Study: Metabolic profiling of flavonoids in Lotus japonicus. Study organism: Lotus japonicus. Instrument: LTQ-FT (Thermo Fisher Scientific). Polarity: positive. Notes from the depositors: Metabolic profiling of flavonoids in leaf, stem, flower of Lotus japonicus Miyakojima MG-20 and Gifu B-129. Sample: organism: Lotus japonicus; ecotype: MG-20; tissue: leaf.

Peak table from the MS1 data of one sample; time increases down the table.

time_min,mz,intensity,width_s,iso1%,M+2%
25.24,250.2115,3.6e4,2,-,-
25.33,376.0379,5.4e4,27,-,-
25.33,249.2058,3.6e4,8,-,-
25.33,266.2324,2.7e4,6,-,-
25.34,375.0920,2.9e4,11,-,-
25.38,277.1389,5.0e4,3,-,-
25.39,378.0349,5.3e4,16,-,-
25.39,266.2324,2.8e4,5,-,-
25.39,550.8480,1.7e4,29,-,-
25.44,569.8265,1.4e4,134,-,-
25.49,389.0515,3.3e4,5,-,-
25.50,378.0348,5.7e4,7,-,-
25.50,266.2324,2.8e4,6,17,-
25.50,718.2913,2.8e4,8,-,-
25.52,723.2465,1.6e4,7,-,-
25.53,380.0329,5.9e4,3,-,-
25.55,376.0379,5.4e4,32,-,-
25.56,249.2058,3.0e4,4,-,-
25.59,271.1877,1.8e4,5,-,-
25.61,903.3635,1.6e4,6,-,-
25.63,903.6473,1.7e4,4,-,-
25.64,266.2324,2.9e4,7,-,-
25.67,610.2717,5.7e4,5,-,-
25.71,1126.6306,3.5e4,4,-,-
25.72,459.1495,1.5e4,7,-,-
25.74,249.2058,3.7e4,6,-,-
25.74,550.8475,1.4e4,7,-,-
25.80,271.1878,1.8e4,6,-,-
25.81,266.2324,3.0e4,8,-,-
25.81,550.8479,1.6e4,7,-,-
25.85,570.3252,3.9e4,3,-,-
25.89,611.2862,2.0e4,3,-,-
25.89,249.2058,3.3e4,12,-,-
25.89,266.2324,2.7e4,5,25,-
25.89,1118.6799,1.4e4,7,-,-
25.90,377.0425,2.8e4,3,-,-
25.93,260.1134,6.2e4,3,-,-
25.94,609.2683,1.4e4,14,-,-
25.95,266.2323,3.0e4,4,-,-
25.95,271.1877,1.9e4,4,-,-
25.95,550.8478,1.8e4,14,-,-
25.98,312.1661,5.6e4,3,-,-
25.98,260.1121,4.7e4,3,-,-
26.00,378.0349,5.3e4,20,-,-
26.03,1140.6086,5.3e4,5,-,-
26.04,551.3358,4.8e4,4,-,-
26.05,249.2058,3.5e4,5,-,-
26.06,376.0378,5.3e4,6,-,-
26.11,540.9424,2.6e4,3,-,-
26.11,249.2058,3.5e4,8,-,-
26.12,287.1618,1.5e4,3,-,-
26.13,378.0348,5.6e4,6,-,-
26.13,271.1877,1.7e4,5,-,-
26.13,559.3618,1.6e4,87,-,-
26.13,550.8480,1.4e4,8,-,-
26.16,376.0378,5.3e4,6,-,-
26.16,266.2324,3.0e4,5,-,-
26.17,271.1876,1.8e4,3,-,-
26.20,377.0416,4.3e4,3,-,-
26.21,378.0348,5.2e4,5,-,-
26.24,271.1877,2.0e4,5,-,-
26.27,249.2058,3.3e4,11,-,-
26.28,266.2324,3.1e4,9,16,-
26.28,1142.6566,1.3e4,5,-,-
26.30,378.0349,5.7e4,11,-,-
26.30,550.8481,1.6e4,15,-,-
26.31,260.1124,7.3e4,3,-,-
26.31,810.3898,5.8e4,5,-,-
26.35,271.1877,1.9e4,6,-,-
26.36,611.2856,1.6e4,7,-,-
26.38,266.2324,3.2e4,5,-,-
26.39,610.2656,5.8e4,3,-,-
26.39,287.1622,1.4e4,5,-,-
26.39,376.0379,5.5e4,15,-,-
26.41,271.1878,2.0e4,5,-,-
26.42,440.1497,1.7e4,4,-,-
26.43,551.3516,6.2e4,5,-,-
26.44,380.0319,1.6e4,8,-,-
26.47,378.0349,4.6e4,4,-,-
26.48,260.1132,7.1e4,3,-,-
26.50,287.1633,1.7e4,3,-,-
26.50,266.2323,2.4e4,5,-,-
26.53,540.6144,2.3e4,3,-,-
26.53,249.2058,3.8e4,10,-,-
26.56,277.1374,2.9e4,3,-,-
26.57,271.1877,2.2e4,10,-,-
26.61,207.1580,9.0e4,5,-,-
26.61,377.0412,1.3e4,33,-,-
26.63,476.1761,3.2e4,10,18,-
26.63,828.2549,1.4e4,7,-,-
26.66,266.2324,3.1e4,10,-,-
26.67,1126.6537,2.7e4,5,-,-
26.68,1140.6053,3.3e4,2,-,-
26.68,907.9304,2.1e4,5,-,-
26.69,908.0717,1.8e4,8,-,-
26.71,1101.6545,2.0e4,10,-,-
26.71,550.8480,1.7e4,16,-,-
26.71,908.2148,1.6e4,7,-,-
26.72,249.2058,3.1e4,5,-,-
26.72,271.1877,1.8e4,6,-,-
